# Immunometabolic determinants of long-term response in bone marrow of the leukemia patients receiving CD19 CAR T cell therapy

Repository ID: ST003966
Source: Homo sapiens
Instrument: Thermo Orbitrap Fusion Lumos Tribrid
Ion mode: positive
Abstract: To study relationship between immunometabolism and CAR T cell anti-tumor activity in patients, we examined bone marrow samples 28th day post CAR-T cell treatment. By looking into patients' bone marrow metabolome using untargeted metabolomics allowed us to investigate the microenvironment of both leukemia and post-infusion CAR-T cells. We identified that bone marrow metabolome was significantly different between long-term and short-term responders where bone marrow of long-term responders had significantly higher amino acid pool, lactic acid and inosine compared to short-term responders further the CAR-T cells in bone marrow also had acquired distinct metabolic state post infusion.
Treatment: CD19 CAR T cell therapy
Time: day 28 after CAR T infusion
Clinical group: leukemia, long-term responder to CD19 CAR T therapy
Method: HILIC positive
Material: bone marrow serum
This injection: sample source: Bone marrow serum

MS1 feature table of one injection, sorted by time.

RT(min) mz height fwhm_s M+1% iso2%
0.98 337.274 7.6e5 4 - -
0.98 424.363 7.1e5 2 - -
0.98 498.365 6.8e5 2 - -
0.98 544.480 4.9e5 3 - -
0.99 440.410 1.6e6 2 - -
0.99 535.400 1.4e6 5 61 -
0.99 455.346 1.4e6 2 - -
0.99 377.166 1.3e6 5 - -
0.99 336.326 1.2e6 2 - -
0.99 115.054 9.6e5 5 - -
0.99 586.936 8.2e5 2 - -
0.99 409.368 7.1e5 3 - -
0.99 437.362 5.6e5 5 - -
0.99 130.159 4.2e5 58 - -
0.99 219.057 3.5e5 8 - -
1.00 83.060 1.7e6 6 - -
1.00 462.337 1.0e6 2 - -
1.00 126.136 8.9e5 19 - -
1.00 262.144 7.9e5 3 - -
1.00 389.378 7.7e5 2 - -
1.00 220.133 6.1e5 60 - -
1.01 351.253 1.8e6 2 - -
1.01 315.134 1.7e6 4 - -
1.01 323.243 1.6e6 2 - -
1.01 581.512 1.5e6 2 - -
1.01 111.080 1.3e6 3 - -
1.01 681.493 1.3e6 2 - -
1.01 295.108 8.8e5 2 - -
1.01 440.322 8.5e5 3 - -
1.01 541.463 7.7e5 2 - -
1.01 542.392 7.5e5 2 - -
1.01 553.482 6.0e5 3 - -
1.02 477.393 2.0e6 2 - -
1.02 594.509 1.7e6 2 - -
1.02 484.349 1.6e6 2 - -
1.02 175.148 1.4e6 4 - -
1.02 551.467 1.3e6 2 - -
1.02 97.065 1.2e6 3 - -
1.02 89.060 1.2e6 5 - -
1.02 596.525 9.7e5 3 - -
1.02 123.080 9.7e5 4 - -
1.02 197.154 8.9e5 2 - -
1.02 97.101 8.3e5 5 - -
1.02 139.112 7.6e5 3 - -
1.02 419.389 7.4e5 6 - -
1.02 125.096 7.1e5 2 - -
1.03 121.101 1.9e6 2 - -
1.03 193.159 1.9e6 2 - -
1.03 133.101 1.8e6 2 - -
1.03 135.117 1.7e6 2 - -
1.03 434.371 1.6e6 4 - -
1.03 528.374 1.3e6 2 - -
1.03 450.366 1.2e6 2 - -
1.03 149.133 1.1e6 2 - -
1.03 293.211 1.1e6 2 - -
1.03 106.065 1.1e6 2 - -
1.03 293.248 8.0e5 4 - -
1.03 137.096 7.1e5 2 - -
1.03 221.227 6.6e5 4 - -
1.03 451.378 5.4e5 6 - -
1.09 235.678 2.0e6 5 - -
1.11 689.558 1.1e6 7 - -
1.13 794.606 1.6e6 4 53 -
1.13 767.578 8.7e5 2 - -
1.14 428.374 1.3e6 3 - -
1.14 769.593 9.9e5 5 - -
1.14 772.584 7.7e5 2 - -
1.15 146.063 1.1e6 8 - -
1.16 195.088 1.1e6 8 - -
1.16 80.131 6.1e5 31 - -
1.17 342.248 1.2e6 5 - -
1.17 234.686 1.2e6 4 - -
1.17 732.553 9.6e5 3 - -
1.18 550.386 7.5e5 4 - -
1.18 293.234 7.2e5 3 - -
1.18 506.360 6.3e5 3 - -
1.19 705.582 5.5e5 5 - -
1.20 124.087 1.5e6 3 - -
1.20 570.355 1.1e6 3 - -
1.20 267.180 8.1e5 5 - -
1.20 98.984 7.5e5 6 - -
1.20 412.321 5.4e5 3 - -
1.21 508.376 1.1e6 5 - -
1.21 548.370 6.4e5 3 - -
1.21 372.259 6.2e5 3 - -
1.21 316.212 2.0e6 7 - -
1.21 328.233 7.1e5 3 - -
1.23 74.096 1.5e6 9 - -
1.24 238.144 1.2e6 74 - -
1.24 384.772 8.1e5 5 - -
1.24 286.144 5.7e5 6 - -
1.24 243.183 3.8e5 2 - -
1.24 794.606 3.3e5 5 - -
1.24 142.123 2.8e5 3 - -
1.24 438.379 2.2e5 3 - -
1.25 124.087 1.9e6 9 - -
1.25 362.157 4.7e5 11 - -
1.25 156.138 3.5e5 4 - -
1.26 281.196 3.9e5 5 - -
1.26 400.290 3.8e5 6 - -
1.27 181.159 1.3e6 3 - -
1.27 427.167 4.5e5 111 - -
1.27 97.040 2.4e5 5 - -
1.27 87.044 2.3e5 55 - -
1.27 239.104 2.3e5 6 - -
1.27 515.367 2.2e5 3 - -
1.28 199.169 1.8e6 3 - -
1.28 163.148 8.5e5 4 - -
1.28 732.553 2.3e5 3 - -
1.29 291.253 3.2e5 66 - -
1.29 335.279 3.0e5 13 - -
1.29 415.212 2.6e5 7 - -
1.30 295.108 8.3e5 2 - -
1.30 444.316 5.0e5 3 - -
1.30 325.222 3.3e5 5 - -
1.30 255.113 3.2e5 5 - -
1.30 223.155 3.2e5 6 - -
1.30 234.149 3.0e5 17 - -
1.31 266.166 9.3e5 68 - -
1.31 342.248 7.1e5 3 - -
1.31 153.127 5.2e5 5 - -
1.31 594.509 4.7e5 4 - -
1.31 301.118 3.0e5 5 - -
1.31 416.264 2.9e5 6 - -
1.31 379.175 2.6e5 18 - -
1.31 86.060 2.3e5 5 - -
1.31 140.107 1.9e5 5 - -
1.32 95.085 1.5e6 3 - -
1.32 313.274 1.1e6 5 - -
1.32 193.159 5.9e5 6 - -
1.32 315.134 4.9e5 22 - -
1.32 171.138 4.4e5 3 - -
1.32 338.158 3.4e5 3 - -
1.32 111.080 2.5e5 18 - -
1.32 300.134 2.2e5 3 - -
1.33 592.494 6.2e5 3 - -
1.33 197.154 2.4e5 5 - -
1.33 109.065 2.0e5 30 - -
1.33 363.180 1.8e5 3 - -
1.34 558.472 1.3e6 3 - -
1.34 179.143 7.5e5 7 - -
1.34 123.117 5.9e5 5 - -
1.34 460.204 5.7e5 171 - -
1.34 573.451 5.6e5 5 - -
1.34 135.117 5.4e5 9 - -
1.34 421.368 5.0e5 3 - -
1.34 356.168 4.8e5 9 - -
1.34 151.112 4.4e5 7 - -
1.34 617.475 4.2e5 4 - -
1.34 177.091 4.2e5 12 - -
1.34 488.343 4.0e5 6 - -
1.34 235.242 3.8e5 5 - -
1.34 261.160 3.8e5 95 - -
1.34 97.101 2.7e5 3 - -
1.34 313.237 2.5e5 4 - -
1.34 276.196 2.3e5 15 - -
1.34 125.096 2.3e5 4 - -
1.34 182.075 2.0e5 4 - -
1.34 360.238 2.0e5 7 - -
1.35 467.373 1.8e6 3 38 -
1.35 415.357 1.8e6 3 28 -
1.35 561.487 1.4e6 5 42 -
1.35 266.139 1.4e6 97 21 -
1.35 403.357 1.3e6 4 32 -
1.35 109.101 1.2e6 6 - -
1.35 295.227 1.1e6 6 - -
1.35 81.070 1.1e6 6 - -
1.35 449.363 1.1e6 6 31 -
1.35 445.178 9.0e5 107 - -
1.35 105.070 8.9e5 6 - -
1.35 491.373 8.9e5 6 38 -
1.35 431.352 8.5e5 3 27 -
1.35 557.457 8.4e5 7 - -
1.35 133.101 7.8e5 6 - -
1.35 547.436 7.6e5 3 - -
1.35 493.389 7.6e5 6 43 -
1.35 477.394 7.1e5 6 - -
1.35 107.085 7.1e5 7 - -
1.35 119.085 6.9e5 6 - -
1.35 610.504 6.7e5 5 - -
1.35 147.117 6.6e5 3 - -
1.35 475.378 6.5e5 6 - -
1.35 80.049 6.1e5 7 - -
1.35 400.254 5.9e5 61 - -
1.35 161.132 5.4e5 8 - -
1.35 121.101 4.9e5 8 - -
1.35 165.127 4.7e5 5 - -
1.35 253.216 4.5e5 3 - -
1.35 93.070 4.2e5 7 - -
1.35 293.248 4.1e5 4 - -
1.35 167.107 3.9e5 2 - -
1.35 149.133 3.7e5 4 - -
1.35 106.065 3.3e5 7 - -
1.35 79.042 3.2e5 11 - -
1.35 150.099 3.0e5 15 - -
1.35 510.415 2.9e5 4 - -
1.35 139.112 2.8e5 7 - -
1.35 307.263 2.7e5 3 - -
1.35 155.107 2.5e5 6 - -
1.35 608.490 2.5e5 4 - -
